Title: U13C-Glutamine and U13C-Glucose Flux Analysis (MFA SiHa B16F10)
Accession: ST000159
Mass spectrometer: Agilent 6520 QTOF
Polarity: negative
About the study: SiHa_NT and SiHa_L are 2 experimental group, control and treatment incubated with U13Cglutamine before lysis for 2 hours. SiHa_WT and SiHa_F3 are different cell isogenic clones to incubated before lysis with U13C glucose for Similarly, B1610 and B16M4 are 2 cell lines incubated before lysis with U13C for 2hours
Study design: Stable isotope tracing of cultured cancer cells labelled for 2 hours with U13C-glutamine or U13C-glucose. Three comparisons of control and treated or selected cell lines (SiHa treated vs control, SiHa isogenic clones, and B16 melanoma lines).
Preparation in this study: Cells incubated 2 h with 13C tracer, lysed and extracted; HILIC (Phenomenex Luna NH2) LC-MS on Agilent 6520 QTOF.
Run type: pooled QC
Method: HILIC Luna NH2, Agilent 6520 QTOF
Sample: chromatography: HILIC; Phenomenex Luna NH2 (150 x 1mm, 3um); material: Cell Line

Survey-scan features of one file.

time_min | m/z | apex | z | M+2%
0.15 | 202.053 | 1.3e3 | - | -
0.19 | 274.883 | 1.6e3 | - | -
0.22 | 297.030 | 1.9e3 | - | -
0.25 | 465.163 | 1.4e3 | - | -
0.29 | 352.860 | 1.3e3 | - | -
0.30 | 379.909 | 1.4e3 | - | -
0.40 | 334.145 | 1.5e3 | - | -
0.44 | 249.033 | 1.8e3 | - | -
0.54 | 195.033 | 1.2e3 | - | -
0.57 | 396.866 | 1.3e3 | - | -
0.62 | 409.242 | 1.4e3 | - | -
0.65 | 297.028 | 2.1e3 | - | -
0.65 | 260.917 | 1.3e3 | - | -
0.67 | 176.896 | 2.7e3 | - | -
0.67 | 196.994 | 1.2e3 | - | -
0.69 | 345.013 | 1.4e3 | 1 | -
0.72 | 325.028 | 1.8e3 | - | -
0.74 | 120.036 | 1.4e3 | - | -
0.75 | 198.955 | 1.2e3 | - | -
0.77 | 379.911 | 1.3e3 | - | -
0.82 | 370.866 | 1.2e3 | 1 | -
0.84 | 330.993 | 1.2e3 | - | -
0.87 | 409.243 | 1.4e3 | - | -
0.92 | 272.886 | 1.6e3 | - | -
0.95 | 277.120 | 1.2e3 | - | -
0.95 | 294.889 | 1.2e3 | - | -
0.97 | 276.098 | 1.2e3 | - | -
0.97 | 210.931 | 1.1e3 | - | -
1.04 | 312.907 | 1.5e3 | - | -
1.04 | 293.892 | 1.3e3 | - | -
1.04 | 120.037 | 1.2e3 | - | -
1.09 | 233.923 | 1.2e3 | - | -
1.14 | 259.921 | 1.6e3 | - | -
1.17 | 209.069 | 1.7e3 | - | -
1.24 | 263.007 | 4.0e3 | - | -
1.25 | 352.857 | 1.4e3 | - | -
1.27 | 276.103 | 1.2e3 | - | -
1.30 | 290.060 | 1.4e3 | - | -
1.30 | 212.078 | 1.2e3 | - | -
1.32 | 233.048 | 1.4e3 | - | -
1.35 | 1041.041 | 1.2e3 | - | -
1.39 | 349.078 | 1.2e3 | - | -
1.40 | 330.923 | 1.7e3 | - | -
1.42 | 249.035 | 1.9e3 | - | -
1.45 | 286.102 | 1.6e3 | - | -
1.47 | 409.239 | 1.5e3 | - | -
1.52 | 406.163 | 1.5e3 | - | -
1.57 | 409.244 | 1.4e3 | - | -
1.57 | 330.993 | 1.3e3 | - | -
1.59 | 352.860 | 1.3e3 | - | -
1.64 | 318.888 | 1.3e3 | - | -
1.67 | 312.905 | 1.6e3 | 1 | 49
1.67 | 259.922 | 1.4e3 | - | -
1.70 | 294.890 | 1.2e3 | - | -
1.70 | 272.884 | 1.2e3 | - | -
1.72 | 291.101 | 1.9e3 | - | -
1.72 | 330.921 | 1.3e3 | - | -
1.74 | 312.908 | 1.5e3 | - | -
1.74 | 272.100 | 1.5e3 | - | -
1.74 | 332.270 | 1.5e3 | 1 | -
1.74 | 293.891 | 1.4e3 | - | -
1.75 | 443.131 | 1.3e3 | - | -
1.77 | 352.857 | 1.2e3 | - | -
1.82 | 353.138 | 1.3e3 | - | -
1.84 | 290.064 | 1.2e3 | - | -
1.85 | 220.067 | 1.5e3 | - | -
1.87 | 288.068 | 1.7e3 | - | -
1.89 | 274.055 | 2.3e3 | - | -
1.89 | 334.145 | 2.0e3 | - | -
1.90 | 275.108 | 3.8e3 | - | -
1.90 | 345.092 | 2.7e3 | - | -
1.90 | 327.025 | 1.4e3 | - | -
1.92 | 325.026 | 3.1e3 | - | -
1.92 | 233.047 | 1.6e3 | - | -
1.92 | 191.023 | 1.4e3 | - | -
1.92 | 347.092 | 1.4e3 | - | -
1.92 | 319.150 | 1.3e3 | - | -
1.92 | 353.150 | 1.2e3 | - | -
1.94 | 286.913 | 2.8e3 | 1 | -
1.94 | 210.934 | 2.4e3 | - | -
1.94 | 291.105 | 1.8e3 | - | -
1.94 | 261.129 | 1.6e3 | - | -
1.94 | 288.073 | 1.6e3 | - | -
1.94 | 234.924 | 1.5e3 | - | -
1.94 | 339.038 | 1.5e3 | - | -
1.94 | 347.097 | 1.3e3 | - | -
1.94 | 290.069 | 1.2e3 | - | -
1.95 | 258.923 | 3.9e3 | - | -
1.95 | 396.866 | 1.7e3 | 1 | -
1.95 | 330.996 | 1.4e3 | - | -
1.95 | 141.017 | 1.4e3 | - | -
1.95 | 233.926 | 1.4e3 | - | -
1.97 | 208.073 | 3.0e3 | - | -
1.97 | 318.151 | 2.2e3 | - | -
1.97 | 263.104 | 2.1e3 | - | -
1.97 | 261.059 | 1.7e3 | - | -
1.97 | 448.264 | 1.7e3 | - | -
1.97 | 607.377 | 1.5e3 | - | -
1.97 | 489.290 | 1.5e3 | - | -
1.97 | 449.262 | 1.2e3 | - | -
1.97 | 320.166 | 1.2e3 | - | -
1.99 | 447.252 | 1.5e3 | - | -
1.99 | 195.036 | 1.5e3 | - | -
1.99 | 288.911 | 1.3e3 | - | -
1.99 | 699.391 | 1.2e3 | - | -
2.00 | 377.194 | 1.7e3 | - | -
2.00 | 463.271 | 1.5e3 | - | -
2.00 | 248.049 | 1.2e3 | - | -
2.00 | 491.295 | 1.2e3 | - | -
2.02 | 194.909 | 3.2e3 | - | -
2.02 | 116.964 | 1.5e3 | - | -
2.02 | 196.996 | 1.2e3 | - | -
2.02 | 235.112 | 1.2e3 | - | -
2.04 | 263.100 | 1.8e3 | - | -
2.04 | 233.050 | 1.4e3 | - | -
2.04 | 304.069 | 1.3e3 | - | -
2.04 | 494.291 | 1.2e3 | - | -
2.05 | 192.071 | 2.1e3 | - | -
2.05 | 277.124 | 1.6e3 | - | -
2.05 | 363.203 | 1.2e3 | - | -
2.07 | 310.902 | 1.9e3 | - | -
2.07 | 404.232 | 1.5e3 | - | -
2.07 | 552.326 | 1.5e3 | - | -
2.09 | 304.169 | 1.3e3 | - | -
2.10 | 475.296 | 2.1e3 | - | -
2.12 | 361.192 | 2.1e3 | - | -
2.12 | 421.145 | 1.7e3 | 1 | 49
2.12 | 695.320 | 1.6e3 | - | -
2.12 | 699.384 | 1.2e3 | - | -
2.15 | 433.267 | 1.3e3 | - | -
2.15 | 590.329 | 1.2e3 | - | -
2.17 | 474.227 | 4.1e3 | - | -
2.17 | 582.360 | 3.4e3 | - | -
2.17 | 449.182 | 1.3e3 | - | -
2.19 | 421.150 | 1.9e3 | - | -
2.20 | 461.284 | 1.6e3 | - | -
2.20 | 405.296 | 1.3e3 | - | -
2.22 | 391.283 | 3.9e3 | - | -
2.22 | 415.312 | 2.8e3 | - | -
2.22 | 557.328 | 2.0e3 | - | -
2.22 | 431.197 | 1.3e3 | - | -
2.22 | 494.299 | 1.3e3 | - | -
2.24 | 449.345 | 3.6e3 | - | -
2.24 | 428.336 | 2.2e3 | - | -
2.24 | 416.276 | 2.2e3 | - | -
2.24 | 385.169 | 1.5e3 | - | -
2.24 | 143.107 | 1.2e3 | - | -
2.25 | 350.305 | 1.5e3 | - | -
2.25 | 607.377 | 1.4e3 | - | -
2.27 | 582.365 | 3.2e3 | 1 | -
2.27 | 243.179 | 1.7e3 | - | -
2.27 | 519.321 | 1.3e3 | - | -
2.27 | 439.312 | 1.2e3 | - | -
2.29 | 413.199 | 2.9e3 | - | -
2.29 | 219.175 | 2.8e3 | - | -
2.29 | 155.947 | 2.5e3 | - | -
2.29 | 281.249 | 1.6e3 | - | -
2.29 | 199.097 | 1.3e3 | - | -
2.30 | 253.022 | 1.5e3 | - | -
2.32 | 263.097 | 1.5e3 | - | -
2.32 | 261.128 | 1.4e3 | - | -
2.32 | 318.147 | 1.4e3 | - | -
2.32 | 344.172 | 1.3e3 | - | -
2.32 | 186.115 | 1.2e3 | - | -
2.32 | 150.936 | 1.2e3 | - | -
2.32 | 363.019 | 1.2e3 | - | -
2.34 | 491.291 | 1.3e3 | - | -
2.35 | 168.963 | 2.1e3 | - | -
2.35 | 123.011 | 1.5e3 | - | -
2.35 | 259.113 | 1.4e3 | - | -
2.35 | 150.934 | 1.4e3 | - | -
2.35 | 216.037 | 1.3e3 | - | -
2.37 | 389.313 | 4.0e3 | - | -
2.37 | 343.172 | 3.6e3 | - | -
2.39 | 601.245 | 1.2e3 | - | -
2.40 | 415.319 | 2.3e3 | - | -
2.40 | 465.176 | 1.9e3 | - | -
2.40 | 445.360 | 1.5e3 | - | -
2.40 | 261.064 | 1.4e3 | - | -
2.42 | 329.286 | 1.6e3 | - | -
2.42 | 345.281 | 1.6e3 | - | -
2.42 | 401.324 | 1.5e3 | - | -
2.42 | 406.305 | 1.2e3 | - | -
2.44 | 178.088 | 1.9e3 | - | -
2.44 | 417.336 | 1.8e3 | - | -
2.44 | 216.041 | 1.2e3 | - | -
2.45 | 479.372 | 1.2e3 | - | -
2.47 | 405.302 | 2.6e3 | - | -
2.47 | 601.239 | 1.4e3 | - | -
2.47 | 793.312 | 1.1e3 | - | -
2.50 | 165.041 | 3.6e3 | - | -
2.50 | 677.548 | 3.6e3 | 1 | 62
2.50 | 477.367 | 3.5e3 | - | -
2.50 | 313.079 | 3.5e3 | - | -
2.50 | 533.384 | 1.7e3 | 1 | -
2.50 | 286.099 | 1.5e3 | - | -
2.50 | 617.480 | 1.5e3 | - | -
2.50 | 463.350 | 1.2e3 | - | -
2.52 | 551.343 | 3.3e3 | - | -
2.52 | 212.080 | 2.5e3 | - | -
2.52 | 600.235 | 2.2e3 | - | -
2.52 | 479.175 | 1.8e3 | 1 | -
2.52 | 297.047 | 1.8e3 | - | -
2.52 | 314.082 | 1.5e3 | - | -
2.52 | 611.360 | 1.4e3 | - | -
2.54 | 441.134 | 3.6e3 | 1 | 52
2.54 | 465.166 | 3.1e3 | 1 | -
2.54 | 292.891 | 2.4e3 | - | -
2.54 | 208.073 | 1.5e3 | - | -
2.54 | 149.000 | 1.5e3 | - | -
2.54 | 240.061 | 1.2e3 | - | -
2.54 | 367.239 | 1.2e3 | - | -
2.54 | 635.210 | 1.2e3 | - | -
2.55 | 956.975 | 2.2e3 | - | -
2.55 | 165.072 | 1.6e3 | - | -
2.55 | 120.039 | 1.2e3 | - | -
2.57 | 235.180 | 2.4e3 | - | -
2.57 | 329.220 | 1.5e3 | - | -
2.59 | 602.343 | 2.5e3 | 1 | -
2.59 | 348.274 | 1.3e3 | - | -
2.60 | 492.342 | 2.2e3 | - | -
2.60 | 526.318 | 1.5e3 | - | -
2.60 | 626.352 | 1.4e3 | 1 | -
2.60 | 284.035 | 1.2e3 | - | -
2.62 | 356.103 | 2.9e3 | - | -
2.62 | 567.353 | 2.7e3 | - | -
2.62 | 538.348 | 2.5e3 | - | -
2.62 | 506.327 | 2.3e3 | 1 | -
2.62 | 530.303 | 1.8e3 | 1 | -
2.62 | 968.002 | 1.3e3 | - | -
2.62 | 592.358 | 1.3e3 | - | -
2.62 | 528.303 | 1.2e3 | - | -
2.64 | 508.340 | 3.8e3 | 1 | -
2.64 | 437.267 | 3.0e3 | - | -
2.64 | 597.386 | 2.1e3 | - | -
2.64 | 608.392 | 1.8e3 | 1 | -
2.64 | 590.318 | 1.8e3 | - | -
2.64 | 628.361 | 1.7e3 | - | -
2.64 | 595.376 | 1.7e3 | - | -
2.64 | 604.353 | 1.7e3 | - | -
2.64 | 578.349 | 1.6e3 | - | -
2.64 | 481.308 | 1.6e3 | - | -
2.64 | 325.033 | 1.3e3 | - | -
2.64 | 490.153 | 1.2e3 | - | -
2.65 | 134.047 | 3.6e3 | - | -
2.65 | 409.238 | 3.3e3 | 1 | -
2.65 | 594.379 | 2.6e3 | - | -
2.65 | 570.355 | 2.2e3 | 1 | -
2.65 | 596.387 | 1.7e3 | - | -
2.65 | 296.085 | 1.5e3 | - | -
2.67 | 296.081 | 2.1e3 | - | -
2.67 | 494.342 | 1.6e3 | - | -
2.67 | 994.935 | 1.5e3 | - | -
2.67 | 618.348 | 1.4e3 | - | -
2.69 | 484.132 | 2.4e3 | - | -
2.69 | 607.408 | 1.2e3 | - | -
2.70 | 435.253 | 2.4e3 | - | -
2.70 | 610.399 | 1.3e3 | - | -
2.74 | 997.014 | 2.2e3 | - | -
2.74 | 478.327 | 1.6e3 | - | -
2.74 | 944.940 | 1.5e3 | - | -
2.74 | 479.116 | 1.3e3 | - | -
2.75 | 149.053 | 1.8e3 | - | -
2.77 | 319.008 | 1.2e3 | - | -
2.79 | 449.292 | 1.5e3 | - | -
2.79 | 362.010 | 1.3e3 | - | -
2.82 | 463.307 | 2.0e3 | 1 | -
2.82 | 491.339 | 1.5e3 | - | -
2.82 | 435.266 | 1.5e3 | - | -
2.82 | 470.087 | 1.3e3 | - | -
2.84 | 367.027 | 3.8e3 | - | -
2.84 | 476.103 | 2.0e3 | - | -
2.85 | 364.977 | 1.4e3 | - | -
2.85 | 666.062 | 1.2e3 | 1 | -
2.87 | 477.100 | 3.5e3 | 1 | -
2.87 | 282.034 | 2.5e3 | - | -
2.87 | 471.080 | 2.4e3 | - | -
2.87 | 505.353 | 1.9e3 | - | -
2.87 | 245.078 | 1.6e3 | - | -
2.87 | 272.101 | 1.5e3 | - | -
2.87 | 116.929 | 1.4e3 | - | -
2.87 | 360.009 | 1.4e3 | - | -
2.89 | 177.042 | 1.4e3 | - | -
2.90 | 194.906 | 4.0e3 | - | -
2.90 | 548.364 | 1.7e3 | - | -
2.90 | 325.026 | 1.3e3 | - | -
2.90 | 112.051 | 1.2e3 | - | -
2.92 | 284.038 | 1.9e3 | - | -
2.92 | 220.055 | 1.7e3 | - | -
2.92 | 263.005 | 1.3e3 | - | -
2.92 | 590.412 | 1.1e3 | - | -
2.94 | 248.973 | 3.7e3 | - | -
2.94 | 562.376 | 2.1e3 | 1 | -
2.94 | 548.361 | 1.6e3 | - | -
2.94 | 278.981 | 1.6e3 | - | -
2.94 | 413.129 | 1.6e3 | - | -
2.94 | 534.348 | 1.2e3 | - | -
2.94 | 381.154 | 1.2e3 | - | -
2.95 | 489.280 | 2.1e3 | - | -
2.95 | 520.332 | 1.2e3 | - | -
2.97 | 389.307 | 1.8e3 | - | -
2.97 | 475.292 | 1.3e3 | - | -
2.97 | 255.090 | 1.3e3 | - | -
2.99 | 659.511 | 1.7e3 | - | -
2.99 | 588.437 | 1.6e3 | 1 | -
2.99 | 483.122 | 1.4e3 | - | -
2.99 | 719.530 | 1.3e3 | - | -
2.99 | 534.342 | 1.2e3 | - | -
3.00 | 746.549 | 2.0e3 | - | -
3.02 | 841.505 | 1.8e3 | 1 | -
3.02 | 377.266 | 1.4e3 | - | -
3.02 | 774.574 | 1.2e3 | - | -
3.04 | 335.225 | 2.7e3 | - | -
3.04 | 395.249 | 1.8e3 | - | -
3.04 | 349.239 | 1.6e3 | - | -
3.04 | 775.566 | 1.4e3 | - | -
3.05 | 321.210 | 4.0e3 | 1 | -
3.05 | 869.525 | 2.0e3 | 1 | -
3.05 | 433.135 | 1.8e3 | - | -
3.05 | 358.953 | 1.3e3 | - | -
3.07 | 817.502 | 3.3e3 | - | -
3.07 | 351.219 | 2.8e3 | - | -
3.07 | 614.454 | 2.7e3 | - | -
3.07 | 439.276 | 1.8e3 | - | -
3.09 | 381.231 | 3.6e3 | 1 | -
3.09 | 425.257 | 2.2e3 | 1 | -
3.09 | 506.322 | 1.7e3 | - | -
3.09 | 685.527 | 1.7e3 | - | -
3.09 | 284.041 | 1.6e3 | - | -
3.10 | 791.487 | 4.0e3 | 1 | -
3.10 | 429.080 | 2.2e3 | - | -
3.12 | 794.506 | 2.5e3 | - | -
3.12 | 843.517 | 2.3e3 | 1 | -
3.12 | 818.506 | 1.7e3 | - | -
3.12 | 527.307 | 1.5e3 | - | -
3.14 | 469.287 | 1.6e3 | - | -
3.14 | 767.491 | 1.2e3 | - | -
3.15 | 845.530 | 3.0e3 | - | -
3.15 | 526.293 | 2.9e3 | - | -
3.15 | 323.189 | 1.7e3 | - | -
3.15 | 473.093 | 1.4e3 | - | -
3.15 | 847.538 | 1.2e3 | - | -
3.17 | 463.296 | 2.7e3 | - | -
3.17 | 483.307 | 1.5e3 | - | -
3.17 | 291.094 | 1.3e3 | - | -
3.17 | 120.987 | 1.2e3 | - | -
3.19 | 524.278 | 2.9e3 | 1 | -
3.19 | 287.003 | 1.6e3 | - | -
3.19 | 363.219 | 1.2e3 | - | -
3.20 | 749.549 | 2.2e3 | - | -
3.20 | 441.253 | 1.9e3 | - | -
3.20 | 286.999 | 1.8e3 | - | -
3.20 | 846.537 | 1.6e3 | - | -
3.20 | 836.544 | 1.6e3 | 1 | 51
3.20 | 554.177 | 1.5e3 | - | -
3.20 | 485.279 | 1.4e3 | - | -
3.22 | 769.506 | 3.9e3 | 1 | -
3.22 | 397.227 | 3.5e3 | 1 | -
3.22 | 437.278 | 2.5e3 | 1 | -
3.22 | 555.157 | 2.3e3 | - | -
3.22 | 250.144 | 2.0e3 | - | -
3.22 | 498.262 | 1.7e3 | - | -
3.22 | 493.335 | 1.6e3 | - | -
3.22 | 295.174 | 1.2e3 | - | -
3.24 | 450.261 | 4.0e3 | - | -
3.24 | 492.343 | 3.9e3 | - | -
3.24 | 796.521 | 3.3e3 | - | -
3.24 | 560.182 | 2.6e3 | - | -
3.24 | 563.188 | 1.9e3 | - | -
3.24 | 377.150 | 1.7e3 | - | -
3.24 | 216.038 | 1.5e3 | - | -
3.24 | 202.055 | 1.2e3 | - | -
3.24 | 503.290 | 1.2e3 | - | -
3.25 | 381.157 | 2.2e3 | - | -
3.25 | 463.299 | 2.1e3 | - | -
3.25 | 767.498 | 1.4e3 | 1 | -
3.25 | 365.141 | 1.4e3 | - | -
3.25 | 848.546 | 1.2e3 | - | -
3.27 | 349.207 | 3.0e3 | - | -
3.27 | 502.293 | 2.0e3 | - | -
3.27 | 660.844 | 1.4e3 | - | -
3.30 | 717.470 | 3.3e3 | 1 | -
3.32 | 183.013 | 2.3e3 | - | -
3.32 | 847.548 | 1.8e3 | - | -
3.32 | 345.130 | 1.5e3 | - | -
3.32 | 341.268 | 1.4e3 | - | -
3.32 | 476.278 | 1.3e3 | - | -
3.34 | 432.276 | 2.0e3 | - | -
3.34 | 563.196 | 1.9e3 | - | -
3.34 | 118.981 | 1.2e3 | - | -
3.35 | 280.980 | 2.1e3 | - | -
3.35 | 824.549 | 2.1e3 | - | -
3.35 | 451.259 | 1.3e3 | - | -
3.37 | 251.130 | 1.3e3 | - | -
3.39 | 408.206 | 2.1e3 | - | -
3.39 | 336.184 | 1.7e3 | - | -
3.39 | 292.889 | 1.5e3 | - | -
3.39 | 731.490 | 1.3e3 | - | -
3.40 | 737.519 | 2.9e3 | - | -
3.40 | 305.010 | 2.4e3 | - | -
